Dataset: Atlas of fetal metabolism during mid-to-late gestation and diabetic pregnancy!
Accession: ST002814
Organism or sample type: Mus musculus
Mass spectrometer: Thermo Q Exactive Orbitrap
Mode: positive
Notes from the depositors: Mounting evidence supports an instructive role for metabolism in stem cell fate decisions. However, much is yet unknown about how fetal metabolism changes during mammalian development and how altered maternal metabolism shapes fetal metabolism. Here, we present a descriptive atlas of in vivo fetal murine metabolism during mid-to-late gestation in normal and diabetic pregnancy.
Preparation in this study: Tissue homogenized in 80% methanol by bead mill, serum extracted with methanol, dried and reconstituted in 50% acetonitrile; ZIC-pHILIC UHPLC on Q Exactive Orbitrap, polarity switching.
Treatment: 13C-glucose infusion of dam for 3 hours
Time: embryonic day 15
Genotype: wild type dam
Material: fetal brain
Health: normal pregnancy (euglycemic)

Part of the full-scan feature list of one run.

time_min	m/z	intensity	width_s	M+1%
18.83	176.892	1.3e4	17	-
18.83	94.942	1.3e4	24	-
18.83	734.671	1.2e4	31	-
18.83	498.725	1.2e4	42	-
18.83	846.616	1.2e4	28	-
18.83	598.680	1.1e4	59	-
18.83	81.988	1.1e4	24	-
18.83	802.625	1.1e4	31	-
18.83	508.794	1.1e4	24	-
18.83	803.626	1.0e4	31	-
18.83	220.864	9.9e3	20	-
18.83	351.098	9.8e3	24	-
18.83	340.803	9.8e3	38	-
18.83	791.636	9.6e3	34	-
18.83	133.979	9.3e3	55	-
18.83	302.809	7.8e3	17	-
18.83	154.918	7.7e3	21	-
18.83	174.917	7.2e3	21	-
18.88	360.813	2.0e5	27	4
18.88	322.857	2.0e5	27	-
18.88	438.787	1.6e5	24	-
18.88	288.006	1.3e5	45	8
18.88	218.865	1.3e5	27	-
18.88	243.980	1.1e5	45	-
18.88	180.871	1.0e5	24	-
18.88	460.769	9.9e4	31	-
18.88	234.839	9.5e4	24	-
18.88	476.743	9.2e4	38	-
18.88	638.699	8.5e4	42	9
18.88	277.094	8.5e4	76	13
18.88	538.743	7.7e4	28	-
18.88	316.785	7.2e4	28	-
18.88	522.769	6.9e4	27	-
18.88	262.855	6.7e4	27	-
18.88	198.922	6.4e4	62	-
18.88	398.769	6.3e4	27	-
18.88	240.873	5.8e4	24	-
18.88	440.785	5.7e4	24	-
18.88	414.743	4.4e4	28	-
18.88	478.741	4.3e4	28	-
18.88	624.723	4.2e4	45	-
18.88	160.955	4.0e4	13	-
18.88	540.741	4.0e4	24	-
18.88	172.919	4.0e4	72	-
18.88	760.637	3.6e4	52	-
18.88	560.725	3.5e4	45	-
18.88	160.880	3.2e4	34	-
18.88	254.864	3.1e4	69	-
18.88	160.925	3.0e4	24	-
18.88	370.753	2.9e4	24	-
18.88	576.699	2.9e4	52	-
18.88	194.877	2.8e4	83	-
18.88	424.811	2.5e4	27	-
18.88	160.848	2.4e4	17	-
18.88	216.909	2.4e4	41	-
18.88	822.638	2.2e4	42	-
18.88	400.767	2.0e4	28	-
18.88	280.827	2.0e4	24	-
18.88	742.657	2.0e4	34	43
18.88	346.837	1.9e4	27	-
18.88	944.576	1.8e4	38	-
18.88	160.907	1.7e4	31	-
18.88	318.783	1.7e4	17	-
18.88	198.898	1.7e4	28	-
18.88	178.936	1.6e4	21	-
18.88	700.666	1.5e4	31	-
18.88	578.697	1.5e4	38	-
18.88	741.658	1.4e4	35	-
18.88	683.693	1.4e4	38	-
18.88	626.724	1.4e4	34	-
18.88	342.827	1.3e4	21	-
18.88	372.751	1.3e4	21	-
18.88	178.848	1.3e4	21	-
18.88	708.705	1.2e4	38	-
18.88	691.680	1.2e4	38	-
18.88	236.837	1.2e4	17	-
18.88	798.592	1.2e4	51	-
18.88	649.689	1.2e4	41	-
18.88	160.910	1.1e4	17	-
18.88	178.899	1.1e4	17	-
18.88	882.572	1.0e4	45	-
18.88	178.810	9.8e3	21	-
18.88	228.885	9.7e3	58	-
18.88	160.888	9.7e3	17	-
18.88	703.670	9.6e3	31	-
18.88	668.666	9.6e3	38	-
18.88	752.647	9.5e3	24	-
18.88	840.610	9.2e3	51	-
18.88	178.865	9.0e3	21	-
18.88	240.886	8.8e3	20	-
18.88	898.548	8.4e3	48	-
18.88	78.975	8.0e3	27	-
18.88	719.644	7.5e3	24	-
18.88	101.071	7.3e3	28	-
18.88	603.715	7.1e3	21	-
18.88	280.843	6.7e3	21	-
18.94	660.681	5.3e4	45	26
18.94	176.814	4.3e4	17	-
18.94	94.941	3.4e4	24	-
18.94	676.655	2.9e4	51	-
18.94	160.894	2.4e4	31	-
18.94	94.927	2.0e4	24	-
18.94	678.653	1.8e4	51	-
18.94	94.927	1.7e4	27	-
18.94	838.610	1.6e4	38	-
18.94	776.611	1.4e4	51	-
18.94	143.926	1.2e4	21	-
18.94	711.658	1.2e4	31	-
18.94	174.896	1.1e4	83	-
18.94	159.958	9.6e3	45	-
18.94	878.565	9.5e3	45	-
18.94	180.986	7.3e3	28	-
18.99	738.654	2.9e4	42	-
18.99	860.594	2.1e4	42	-
18.99	642.700	1.8e4	42	-
18.99	562.723	1.7e4	42	-
18.99	245.978	1.5e4	41	-
18.99	876.567	1.4e4	42	-
18.99	260.898	1.4e4	41	-
18.99	350.006	1.2e4	45	-
18.99	782.618	1.1e4	45	-
18.99	568.711	9.7e3	35	-
18.99	702.670	9.3e3	48	-
18.99	387.962	8.9e3	62	-
18.99	200.921	8.5e3	55	-
18.99	750.644	8.3e3	31	-
18.99	591.725	8.3e3	31	-
18.99	618.689	7.4e3	48	-
19.05	137.980	3.8e4	90	-
19.05	153.958	2.3e4	93	-
19.05	157.979	2.0e4	69	-
19.05	692.680	1.3e4	34	-
19.05	610.702	1.3e4	45	-
19.05	792.636	1.2e4	45	-
19.05	710.658	1.2e4	38	-
19.05	250.096	1.1e4	35	-
19.05	699.668	1.1e4	38	-
19.05	112.931	1.1e4	93	-
19.05	761.636	1.0e4	41	-
19.05	800.588	8.0e3	45	-
19.05	783.649	7.4e3	21	-
19.12	94.955	2.3e4	11	-
19.12	778.609	1.0e4	48	-
19.17	680.653	1.0e4	41	-
19.23	599.712	7.6e3	31	-
19.23	118.101	5.8e3	24	-
19.29	212.126	4.2e4	25	-
19.29	124.097	3.0e4	905	-
19.29	212.075	1.5e4	55	-
19.29	652.692	1.3e4	45	-
19.29	600.710	1.2e4	35	-
19.29	650.689	1.2e4	41	-
19.29	698.636	1.2e4	41	-
19.29	592.724	1.1e4	31	-
19.29	611.702	1.1e4	51	-
19.29	220.182	1.1e4	696	-
19.29	351.130	1.0e4	90	-
19.29	569.711	9.4e3	48	-
19.29	139.978	8.7e3	80	-
19.29	145.097	8.3e3	122	-
19.29	118.051	8.3e3	171	-
19.29	402.781	7.0e3	34	-
19.29	190.144	6.6e3	209	-
19.29	147.168	6.4e3	63	-
19.29	468.243	6.4e3	126	-
19.29	514.699	6.3e3	24	-
19.29	299.305	6.2e3	84	-
19.29	84.081	6.1e3	216	-
19.40	249.943	5.0e3	31	-
19.40	99.056	4.7e3	147	-
19.40	118.082	4.4e3	136	-
19.46	198.007	5.5e3	49	-
19.51	500.700	6.1e3	17	-
19.51	536.668	5.0e3	24	-
19.51	135.080	4.8e3	136	-
19.51	280.844	4.6e3	28	-
19.51	142.122	4.4e3	24	-
19.57	336.810	1.8e4	66	-
19.57	290.831	1.3e4	41	-
19.57	332.788	1.2e4	48	-
19.57	418.755	1.1e4	45	-
19.57	372.777	1.1e4	38	-
19.57	454.723	8.4e3	34	-
19.57	256.862	5.4e3	17	-
19.57	374.775	4.9e3	20	-
19.57	129.066	4.8e3	198	-
19.57	496.733	4.6e3	21	-
19.57	118.091	4.2e3	28	-
19.57	189.123	3.8e3	28	-
19.57	150.026	3.7e3	24	-
19.63	212.179	3.6e4	27	-
19.63	234.865	1.9e4	41	-
19.63	320.836	1.1e4	76	-
19.63	332.841	1.1e4	38	-
19.63	236.863	8.8e3	31	-
19.63	292.829	5.2e3	28	-
19.69	128.071	5.9e3	223	-
19.69	174.917	4.6e3	24	-
19.69	160.955	4.6e3	17	-
19.69	414.788	4.3e3	14	-
